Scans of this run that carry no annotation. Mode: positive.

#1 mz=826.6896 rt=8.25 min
184.0733  37% | 436.3407  4% | 646.6415  2% | 654.6149  9% | 767.5974  3% | 778.6049  22% | 808.6923  4% | 815.6971  100% | 816.6989  5%

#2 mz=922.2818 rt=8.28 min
281.0500  4% | 341.0179  6% | 355.0683  17% | 371.1021  24% | 429.0929  8% | 445.1196  16% | 503.1072  4% | 519.1321  4% | 654.6137  7% | 778.6050  16% | 835.6392  5% | 837.6832  74% | 878.6921  5% | 922.2930  100%

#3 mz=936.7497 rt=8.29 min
184.0729  6% | 792.6211  4% | 851.6957  17% | 878.6990  100% | 936.7457  25%

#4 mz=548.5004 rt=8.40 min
107.0505  19% | 149.0602  34% | 163.1097  7% | 167.0688  14% | 219.1819  4% | 419.3500  73% | 475.4116  100% | 531.4713  21% | 548.5015  74%

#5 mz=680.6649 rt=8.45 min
59.0634  12% | 369.3500  3% | 381.3002  4% | 383.3161  9% | 407.3176  6% | 435.3443  3% | 495.2666  3% | 547.4721  2% | 551.3248  3% | 575.5023  6% | 604.5992  4% | 607.3918  4% | 663.4528  14% | 680.6653  100%

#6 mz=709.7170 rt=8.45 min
88.1134  29% | 236.2361  2% | 264.2701  2% | 586.5951  2% | 604.6013  19% | 610.6035  1% | 622.6132  8% | 650.6435  1% | 707.4554  1% | 709.7166  100%

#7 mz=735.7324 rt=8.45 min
88.1134  27% | 184.0731  1% | 264.2697  3% | 282.2803  1% | 612.5963  1% | 630.6173  18% | 636.6392  1% | 648.6274  8% | 735.7316  100%

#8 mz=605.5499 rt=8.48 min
224.2375  10% | 225.2400  6% | 236.2368  100% | 237.2399  68% | 250.2526  7% | 251.2556  4% | 254.2495  14% | 255.2536  8% | 264.2691  19% | 265.2739  22% | 282.2801  5% | 575.5958  10% | 587.5967  45% | 603.6711  5%

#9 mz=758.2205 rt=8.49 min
147.0655  8% | 207.0323  7% | 221.0846  15% | 267.0000  3% | 281.0510  46% | 295.1037  5% | 326.9664  6% | 341.0179  25% | 355.0707  24% | 415.0368  21% | 429.0887  37% | 503.1068  50% | 741.1929  3% | 758.2188  100%

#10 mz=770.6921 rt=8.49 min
88.1135  13% | 89.1160  3% | 184.0740  5% | 497.3939  2% | 551.4975  1% | 551.5178  1% | 629.5284  2% | 629.5518  2% | 663.3689  2% | 709.5713  2% | 710.5485  7% | 710.5963  2% | 752.6078  2% | 770.6884  100%

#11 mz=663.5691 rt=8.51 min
277.2167  5% | 278.2853  5% | 279.2885  5% | 295.2267  13% | 369.3498  83% | 477.4442  4% | 495.2609  10% | 551.3281  9% | 562.3989  5% | 576.4188  6% | 607.3930  12% | 627.6237  5% | 645.6384  28% | 663.5662  100%

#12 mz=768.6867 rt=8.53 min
88.1131  19% | 184.0735  3% | 282.2794  5% | 308.2980  1% | 361.2782  1% | 369.3567  1% | 389.3076  6% | 579.5378  1% | 627.5382  5% | 686.6047  1% | 708.5586  1% | 709.5389  1% | 750.5574  1% | 768.6821  100%

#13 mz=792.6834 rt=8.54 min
88.1131  8% | 184.0735  2% | 310.3089  7% | 385.2754  5% | 491.3688  9% | 493.3870  13% | 495.4011  10% | 519.3958  12% | 577.5126  7% | 603.5229  7% | 607.5475  3% | 651.5406  2% | 775.5782  3% | 792.6767  100%

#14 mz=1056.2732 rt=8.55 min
223.0628  1% | 266.9986  2% | 281.0506  4% | 297.0818  1% | 341.0170  5% | 355.0688  15% | 371.1006  23% | 415.0356  1% | 429.0873  11% | 445.1184  16% | 503.1051  2% | 519.1398  3% | 593.1549  1% | 1056.2717  100%

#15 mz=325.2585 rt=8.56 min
84.0824  9% | 88.1140  100% | 127.0878  11% | 181.0610  6% | 182.0584  7% | 208.1712  13% | 223.1099  11% | 238.1550  24% | 242.1103  13% | 242.1845  12% | 264.9916  9% | 266.1071  6% | 283.1687  8% | 325.2562  10%

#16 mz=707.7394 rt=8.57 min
59.0640  41% | 102.1297  30% | 278.2834  25% | 333.2819  17% | 462.3680  28% | 602.5230  36% | 606.6192  98% | 630.6212  83% | 644.6343  100% | 648.6333  22% | 662.6484  71% | 672.5640  32% | 690.5719  58% | 707.7445  25%

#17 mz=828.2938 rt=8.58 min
88.1156  16% | 184.0735  100% | 555.3978  14% | 577.5034  44% | 645.4650  19% | 648.6567  15% | 687.6655  12% | 768.5796  51% | 768.6365  17% | 769.4717  16% | 809.7036  13% | 810.6795  17% | 810.7341  17% | 811.6215  21%

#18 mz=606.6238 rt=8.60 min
88.1142  1% | 264.2748  1% | 266.2851  15% | 284.2906  5% | 340.3566  7% | 588.6054  19% | 604.6809  1% | 606.6198  100%

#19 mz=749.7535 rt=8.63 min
88.1135  22% | 102.1271  4% | 184.0722  3% | 264.2718  4% | 369.3459  4% | 370.3526  10% | 626.6130  3% | 632.6428  18% | 644.6296  10% | 648.6312  9% | 650.6450  29% | 662.6605  4% | 691.6310  2% | 749.7454  100%

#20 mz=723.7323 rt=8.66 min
88.1134  37% | 264.2683  4% | 319.2256  1% | 320.2297  1% | 369.3509  24% | 370.3557  31% | 600.6078  2% | 618.6185  24% | 624.6261  2% | 636.6281  10% | 670.5633  2% | 688.5764  4% | 706.5829  3% | 723.7332  100%

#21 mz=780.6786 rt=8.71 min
100.1133  4% | 101.1111  1% | 102.1288  14% | 184.0723  1% | 369.3505  1% | 475.3233  1% | 597.4868  2% | 721.4714  2% | 721.5013  1% | 745.6213  3% | 778.1769  1% | 780.6806  100%

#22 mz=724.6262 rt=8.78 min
59.0629  2% | 100.1112  2% | 311.2219  2% | 361.2738  2% | 369.3513  10% | 370.3617  1% | 371.3592  1% | 642.5998  2% | 651.6528  1% | 664.4481  2% | 689.5876  4% | 707.4910  2% | 707.5161  2% | 724.6217  100%

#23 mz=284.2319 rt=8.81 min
88.1134  100% | 114.9594  6% | 127.0855  8% | 133.0887  5% | 155.0780  5% | 183.1147  8% | 197.1291  6% | 197.1369  5% | 199.1796  9% | 225.1175  6% | 225.1728  5% | 239.1500  11% | 242.1521  16% | 284.2328  52%

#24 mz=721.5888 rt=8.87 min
59.0671  9% | 88.1139  100% | 184.0754  10% | 369.3384  7% | 369.3563  17% | 370.3524  25% | 451.2242  14% | 488.4217  7% | 580.5370  58% | 634.6462  35% | 658.6411  31% | 676.6599  11% | 686.6443  8% | 704.5469  6%

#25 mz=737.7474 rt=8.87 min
88.1138  51% | 264.2689  7% | 614.6224  3% | 632.6335  37% | 650.6437  16% | 702.5796  1% | 737.7468  100%

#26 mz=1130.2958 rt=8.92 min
266.9991  1% | 281.0507  3% | 297.0835  1% | 341.0164  3% | 355.0697  10% | 371.1011  15% | 429.0880  7% | 445.1202  11% | 503.1077  2% | 519.1378  2% | 1130.2915  100%

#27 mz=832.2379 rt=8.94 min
147.0661  4% | 207.0329  4% | 221.0852  16% | 266.9999  5% | 281.0520  25% | 295.1042  4% | 341.0193  11% | 355.0702  52% | 415.0382  11% | 429.0900  18% | 503.1093  18% | 577.1274  9% | 815.2139  5% | 832.2386  100%

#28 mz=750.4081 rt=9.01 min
88.1134  10% | 432.3486  5% | 709.3771  100% | 750.4062  17%

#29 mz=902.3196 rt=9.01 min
275.1986  13% | 293.2106  8% | 515.3663  8% | 575.5021  100% | 587.4671  16% | 603.4577  17% | 605.4747  64% | 611.4677  23% | 629.4719  86% | 631.4868  13% | 771.6127  30% | 867.7052  78% | 885.7144  42% | 902.3153  17%

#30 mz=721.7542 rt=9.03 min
59.0639  4% | 88.1135  28% | 335.2264  3% | 338.2747  4% | 369.3458  10% | 370.3557  15% | 397.2713  5% | 580.5331  10% | 622.6518  21% | 634.6478  10% | 658.6616  7% | 686.6068  8% | 704.5478  3% | 721.7537  100%

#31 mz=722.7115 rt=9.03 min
59.0630  7% | 88.1143  3% | 369.3490  4% | 423.3450  3% | 425.3595  16% | 449.3600  6% | 463.3827  5% | 505.4221  4% | 547.4705  3% | 561.4907  5% | 575.5084  5% | 623.6528  2% | 704.6924  5% | 722.7085  100%

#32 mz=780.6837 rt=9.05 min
102.1280  12% | 184.0740  10% | 222.0490  6% | 223.0459  6% | 463.2894  5% | 474.3307  11% | 475.3259  15% | 575.5013  9% | 597.4818  24% | 720.6121  8% | 721.4749  34% | 727.5958  7% | 745.6243  100% | 763.6296  17%

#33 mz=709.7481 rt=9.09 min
88.1125  27% | 165.0892  2% | 177.0914  2% | 264.2683  5% | 282.2763  2% | 429.3727  12% | 445.3611  2% | 604.6342  3% | 622.6500  9% | 628.6268  2% | 646.6473  28% | 664.6625  15% | 674.6121  5% | 709.7503  100%

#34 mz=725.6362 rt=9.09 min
59.0635  6% | 335.1244  4% | 397.3873  2% | 413.2700  1% | 451.3525  1% | 542.4949  2% | 648.6592  3% | 652.6561  2% | 665.4776  1% | 666.4607  1% | 666.4813  4% | 690.6129  2% | 708.6235  3% | 725.6277  100%

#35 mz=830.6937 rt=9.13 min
88.1136  3% | 184.0740  5% | 509.4223  1% | 519.4373  4% | 521.4579  8% | 547.4745  1% | 571.4784  2% | 573.4906  2% | 575.5007  2% | 599.5042  15% | 601.5190  3% | 771.4771  1% | 813.6586  4% | 830.6962  100%

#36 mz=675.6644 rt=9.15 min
360.3521  40% | 640.6269  100% | 658.6386  4% | 675.6642  14%

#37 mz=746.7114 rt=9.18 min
88.0768  3% | 88.1135  33% | 89.1166  4% | 102.1284  4% | 161.1323  6% | 184.0739  2% | 310.3105  4% | 339.2863  3% | 473.3612  31% | 501.3927  24% | 523.4709  100% | 680.6199  14% | 686.6290  10%

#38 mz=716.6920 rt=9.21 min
59.0634  23% | 639.6206  1% | 714.3918  1% | 716.6906  100%

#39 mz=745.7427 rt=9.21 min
88.0762  5% | 88.1135  65% | 745.7369  100%

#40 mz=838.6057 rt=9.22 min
184.0712  2% | 419.2430  7% | 543.4450  4% | 547.4707  2% | 551.5005  3% | 564.4725  2% | 565.4823  3% | 577.5068  2% | 680.6157  3% | 761.4997  7% | 773.5386  5% | 778.5858  66% | 820.5449  2% | 838.6151  100%

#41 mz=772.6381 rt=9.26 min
161.1335  3% | 184.0731  2% | 473.3580  1% | 499.3778  13% | 501.3914  11% | 527.4191  1% | 549.4856  39% | 687.5719  8% | 710.5637  1% | 755.5424  1% | 755.5958  1% | 755.6297  1% | 772.6360  100%

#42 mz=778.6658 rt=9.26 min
193.0156  2% | 221.0482  10% | 237.0424  2% | 369.3524  2% | 461.2935  3% | 473.3284  16% | 489.3270  2% | 661.6681  3% | 713.5725  3% | 725.6109  6% | 743.6208  54% | 760.6573  2% | 761.6310  7% | 778.6633  100%

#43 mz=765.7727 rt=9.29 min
88.1134  23% | 102.1285  9% | 466.3950  10% | 467.4027  10% | 468.4094  10% | 469.4183  7% | 492.4038  7% | 580.5383  9% | 604.5300  6% | 660.6675  16% | 678.6773  8% | 680.6206  51% | 748.6442  8% | 765.7783  100%

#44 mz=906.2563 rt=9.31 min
207.0328  2% | 221.0850  7% | 267.0002  2% | 281.0521  9% | 295.1040  3% | 341.0191  9% | 355.0709  24% | 415.0378  3% | 429.0894  33% | 503.1082  4% | 577.1257  2% | 651.1431  2% | 889.2327  3% | 906.2576  100%

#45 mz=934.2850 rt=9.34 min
88.1112  1% | 568.3253  1% | 575.5137  1% | 623.5111  1% | 660.4971  1% | 749.4307  2% | 821.4698  2% | 827.6804  1% | 874.4463  1% | 874.5674  2% | 881.5440  1% | 898.7723  1% | 917.7361  2% | 934.2858  100%

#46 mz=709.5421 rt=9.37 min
147.1164  3% | 161.1323  3% | 189.1655  3% | 258.2331  3% | 277.2158  11% | 278.2210  6% | 295.2268  39% | 296.2323  20% | 341.2087  39% | 369.3517  83% | 370.3551  100% | 664.5719  26% | 674.5993  12% | 707.2956  4%

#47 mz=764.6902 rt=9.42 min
60.0828  1% | 100.1141  1% | 102.1282  26% | 490.3925  1% | 495.4475  1% | 519.4492  1% | 521.4478  1% | 547.4716  1% | 577.5066  1% | 579.5311  3% | 747.6495  1% | 764.6866  100%

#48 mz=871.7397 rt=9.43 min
277.2159  5% | 577.5180  9% | 589.4820  11% | 615.4955  20% | 784.5802  1% | 871.7320  100%

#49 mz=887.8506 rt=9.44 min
88.1131  10% | 573.4891  9% | 574.4813  24% | 575.4954  67% | 576.4974  52% | 577.5197  14% | 578.5258  12% | 613.4799  9% | 614.4850  20% | 717.5825  9% | 786.5912  32% | 804.5173  10% | 870.7238  100% | 887.8443  92%

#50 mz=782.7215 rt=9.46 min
88.1134  22% | 184.0735  28% | 521.4610  2% | 523.4685  2% | 551.5035  18% | 599.4957  4% | 723.4901  6% | 747.6305  4% | 765.6162  1% | 765.6412  3% | 782.7164  100%

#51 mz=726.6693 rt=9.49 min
88.1148  4% | 439.3720  3% | 439.3894  1% | 453.3923  9% | 467.4088  17% | 481.4234  23% | 495.4432  5% | 509.4579  29% | 523.4761  3% | 537.4860  5% | 667.4940  1% | 685.4421  1% | 691.6542  1% | 726.6619  100%

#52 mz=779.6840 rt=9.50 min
59.0626  7% | 221.0479  7% | 222.0475  3% | 462.2975  2% | 473.3299  5% | 474.3329  12% | 501.3963  2% | 523.3764  2% | 573.4855  5% | 726.6149  7% | 744.6229  57% | 761.6447  3% | 762.6334  6% | 779.6741  100%

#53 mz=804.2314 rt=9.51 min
281.0504  16% | 355.0702  44% | 371.1026  39% | 413.2664  100% | 414.2700  85% | 445.1211  16% | 499.6841  35% | 500.6868  28% | 501.6933  24% | 508.4371  17% | 521.5146  26% | 611.8751  21% | 745.4729  15% | 804.2291  59%

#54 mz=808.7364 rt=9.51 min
88.1131  17% | 184.0724  4% | 495.4399  2% | 521.4512  1% | 523.4713  5% | 549.4898  3% | 551.5016  4% | 577.5160  18% | 625.5153  2% | 749.5048  4% | 757.5810  2% | 773.6168  2% | 791.6638  2% | 808.7285  100%

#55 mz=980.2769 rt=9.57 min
147.0657  2% | 207.0327  3% | 221.0848  9% | 281.0513  18% | 295.1038  5% | 341.0184  9% | 355.0703  20% | 369.1225  3% | 415.0367  6% | 429.0882  28% | 503.1070  26% | 963.2514  6% | 977.1403  2% | 980.2743  100%

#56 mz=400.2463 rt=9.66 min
88.1137  100% | 383.2132  2% | 383.2733  3% | 400.2508  37%

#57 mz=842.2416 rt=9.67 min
261.2227  6% | 495.4386  6% | 496.4464  9% | 543.4412  13% | 545.4554  100% | 547.4692  43% | 571.4717  46% | 573.4863  13% | 597.4867  17% | 599.5018  60% | 601.5172  10% | 602.5089  6% | 825.6949  65% | 842.2466  12%

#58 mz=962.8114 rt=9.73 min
88.1134  7% | 432.3181  2% | 457.3322  2% | 518.3518  1% | 573.4873  2% | 601.5175  1% | 625.5193  1% | 649.5162  2% | 651.5344  16% | 653.5471  2% | 858.7063  2% | 927.7725  1% | 945.7568  5% | 962.8057  100%

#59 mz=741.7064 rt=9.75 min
439.3774  16% | 440.3816  24% | 467.4091  55% | 468.4129  100% | 495.4399  25% | 496.4440  51% | 523.4709  36% | 524.4752  92% | 551.5016  15% | 552.5059  45% | 580.5394  3% | 739.3048  2%

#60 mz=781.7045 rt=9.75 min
59.0637  6% | 223.0473  1% | 475.3359  2% | 507.4373  1% | 578.5195  1% | 579.5262  2% | 580.5339  2% | 598.4894  2% | 722.4776  3% | 728.6005  1% | 745.6462  1% | 746.6227  10% | 746.7010  1% | 781.6956  100%

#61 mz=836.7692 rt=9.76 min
88.0766  1% | 88.1133  27% | 521.4541  1% | 523.4684  1% | 533.7474  1% | 537.4492  1% | 549.4848  9% | 551.5054  1% | 563.4586  1% | 575.4981  2% | 577.5161  29% | 605.5457  2% | 819.6973  2% | 836.7599  100%

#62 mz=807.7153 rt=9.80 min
59.0626  4% | 184.0734  2% | 493.4281  3% | 495.4395  2% | 507.4361  2% | 519.4396  3% | 521.4581  3% | 547.4721  3% | 549.4927  3% | 575.5076  5% | 577.5071  2% | 603.5364  2% | 772.6559  2% | 807.7132  100%

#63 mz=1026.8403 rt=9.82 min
88.1121  2% | 429.3742  40% | 430.3760  5% | 445.3671  14% | 446.3715  4% | 659.4629  4% | 660.4373  2% | 660.4631  8% | 661.4736  3% | 662.4796  6% | 798.6599  2% | 900.6991  2% | 924.8153  2% | 1026.8342  100%

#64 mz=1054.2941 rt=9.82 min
207.0326  2% | 221.0844  8% | 281.0510  13% | 295.1034  4% | 341.0178  6% | 355.0695  25% | 369.1224  3% | 415.0363  4% | 429.0881  18% | 503.1066  17% | 577.1246  6% | 1037.2676  8% | 1050.9141  2% | 1054.2908  100%

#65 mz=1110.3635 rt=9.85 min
74.0981  9% | 369.3497  1% | 949.7334  5% | 1026.5598  2% | 1027.5548  3% | 1075.6322  6% | 1110.3508  100%

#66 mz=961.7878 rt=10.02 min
59.0633  4% | 576.4622  1% | 875.7066  2% | 876.7104  28% | 879.6833  1% | 879.7191  1% | 901.6439  1% | 901.6733  2% | 901.7205  14% | 903.7243  7% | 926.7838  3% | 944.7954  3% | 944.8403  1% | 961.7977  100%

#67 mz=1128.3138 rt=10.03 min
207.0320  1% | 221.0846  5% | 281.0515  7% | 295.1033  3% | 341.0184  4% | 355.0704  16% | 369.1222  2% | 415.0366  2% | 429.0891  18% | 503.1075  8% | 577.1246  2% | 651.1443  2% | 1111.2876  7% | 1128.3120  100%

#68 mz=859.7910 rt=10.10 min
559.4725  28% | 560.4739  49% | 561.4865  35% | 562.4886  56% | 563.5027  29% | 564.5051  69% | 574.4883  23% | 586.4876  27% | 599.5026  17% | 600.5046  45% | 601.5199  39% | 602.5207  100% | 841.8172  21% | 842.7269  54%

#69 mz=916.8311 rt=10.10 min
88.1134  57% | 601.5142  7% | 603.5322  12% | 899.7574  2% | 913.9059  2% | 916.8263  100%

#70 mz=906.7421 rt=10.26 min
100.1124  3% | 102.1286  86% | 577.5159  2% | 578.5187  2% | 906.7527  100%

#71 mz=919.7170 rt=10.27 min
88.1138  100% | 89.1168  11% | 576.5043  3% | 603.5294  7% | 604.5379  12% | 853.7196  2% | 916.8995  3% | 919.7132  69%

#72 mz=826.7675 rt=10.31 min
524.4733  4% | 525.4791  9% | 526.4843  9% | 527.4852  6% | 550.4928  4% | 551.4960  11% | 552.4973  15% | 553.5022  15% | 554.5136  4% | 555.5145  4% | 579.5251  4% | 580.5312  9% | 581.5352  6% | 826.7650  100%

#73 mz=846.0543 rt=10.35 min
523.4849  11% | 546.5630  5% | 547.4790  11% | 549.4902  33% | 575.5115  17% | 577.5211  6% | 588.5886  43% | 758.5688  100% | 828.8293  20%

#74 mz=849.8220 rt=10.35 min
263.2376  3% | 313.2740  3% | 548.4723  4% | 549.4869  22% | 550.4896  39% | 551.5013  46% | 552.5040  71% | 575.5004  68% | 576.5040  100% | 577.5167  15% | 578.5192  31% | 603.5325  5% | 604.5370  12% | 832.7442  7%

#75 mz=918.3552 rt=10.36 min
612.8840  28% | 613.8889  100% | 614.8969  28% | 615.8966  2% | 918.3474  79%

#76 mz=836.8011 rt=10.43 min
523.4727  2% | 535.4728  5% | 537.4883  77% | 549.4880  20% | 551.5033  28% | 563.5035  100% | 565.5173  11% | 577.5193  63% | 591.5347  12% | 819.7454  3%

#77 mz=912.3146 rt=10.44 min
591.5330  48% | 599.5022  7% | 601.5176  6% | 603.5319  7% | 607.8553  17% | 608.8582  21% | 609.8638  19% | 610.8693  15% | 611.8817  11% | 613.5163  8% | 625.5167  11% | 894.8606  21% | 895.7734  12% | 912.3156  100%

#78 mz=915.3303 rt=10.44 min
601.5233  1% | 609.8682  3% | 610.8725  22% | 611.8784  33% | 612.8875  19% | 613.8896  7% | 614.8976  1% | 615.5286  1% | 617.5542  1% | 632.6283  1% | 896.8725  3% | 915.3325  100%

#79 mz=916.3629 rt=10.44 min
610.8708  8% | 611.8787  100% | 612.8852  87% | 613.8907  37% | 614.8964  3%

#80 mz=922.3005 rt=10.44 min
575.5046  2% | 577.5176  1% | 601.5052  1% | 611.8864  1% | 612.8831  1% | 616.8932  3% | 623.5061  2% | 649.5176  2% | 905.7151  1% | 905.7649  1% | 919.3915  1% | 922.3008  100%

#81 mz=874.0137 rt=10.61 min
573.4875  10% | 574.4932  20% | 574.5887  42% | 575.5071  48% | 576.5043  100% | 577.5091  16% | 578.5192  12% | 599.5008  36% | 600.5066  56% | 601.5229  16% | 603.5327  16% | 856.7442  44% | 856.8276  11% | 856.8570  14%

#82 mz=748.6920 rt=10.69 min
83.0863  1% | 100.1135  27% | 319.1947  7% | 320.1970  5% | 369.3510  6% | 370.3555  7% | 379.2165  2% | 380.2183  3% | 380.2798  1% | 731.6405  1% | 731.7371  1% | 731.7634  4% | 746.3226  1% | 748.6964  100%

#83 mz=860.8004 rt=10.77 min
537.5182  4% | 551.5069  3% | 561.5210  22% | 563.5396  30% | 565.5557  11% | 573.4848  7% | 575.4971  9% | 579.5375  5% | 587.5406  42% | 589.5558  6% | 601.5150  6% | 603.5363  4% | 843.7695  15% | 860.7911  100%

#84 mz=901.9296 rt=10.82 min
577.5277  5% | 578.5203  8% | 601.5196  45% | 602.5217  100% | 602.6219  48% | 603.5349  28% | 604.5362  51% | 604.6434  9% | 605.5347  7% | 628.5328  9% | 883.7509  7% | 884.7458  9% | 884.7754  12% | 884.8700  28%

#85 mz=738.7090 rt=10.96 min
88.0759  4% | 88.1144  39% | 178.9964  1% | 433.2837  7% | 439.3830  3% | 521.4623  1% | 580.5263  5% | 678.8481  1% | 685.5833  3% | 703.5678  7% | 703.5909  7% | 721.5660  2% | 721.6613  2% | 738.6993  100%

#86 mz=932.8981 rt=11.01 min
265.2529  2% | 575.5022  11% | 577.5188  20% | 603.5334  64% | 605.5488  40% | 607.5649  2% | 631.5649  48% | 633.5793  100% | 635.5964  14% | 659.5964  31% | 661.6122  4% | 915.8351  9% | 929.8802  3%

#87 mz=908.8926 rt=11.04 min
551.4962  5% | 577.5088  3% | 578.5215  6% | 579.5319  64% | 581.5485  3% | 605.5515  11% | 606.5510  43% | 607.5609  100% | 608.5659  25% | 609.5726  29% | 634.5782  9% | 635.5930  57% | 691.6556  3%

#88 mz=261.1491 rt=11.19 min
88.1113  14% | 98.9772  100% | 99.9784  25% | 124.0244  14% | 140.0029  56% | 141.0037  18% | 159.0329  23% | 160.0023  21% | 160.0362  19% | 160.9842  16% | 177.0808  12% | 201.0199  26% | 201.0620  75% | 242.9745  31%

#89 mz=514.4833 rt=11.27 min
88.1139  100% | 102.1273  5% | 116.1463  6% | 329.2090  4% | 413.2631  32% | 470.1750  4% | 514.4858  100%

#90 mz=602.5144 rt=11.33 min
88.1135  40% | 417.2646  1% | 525.2048  1% | 537.2631  1% | 542.1851  1% | 549.2693  1% | 555.2752  3% | 602.5166  100%

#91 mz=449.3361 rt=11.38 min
59.0628  44% | 88.1136  2% | 102.1300  4% | 306.1440  1% | 348.2021  2% | 350.3343  1% | 366.1512  1% | 366.1848  2% | 366.2120  2% | 366.2352  1% | 414.2924  3% | 431.2786  1% | 431.4222  1% | 449.3411  100%

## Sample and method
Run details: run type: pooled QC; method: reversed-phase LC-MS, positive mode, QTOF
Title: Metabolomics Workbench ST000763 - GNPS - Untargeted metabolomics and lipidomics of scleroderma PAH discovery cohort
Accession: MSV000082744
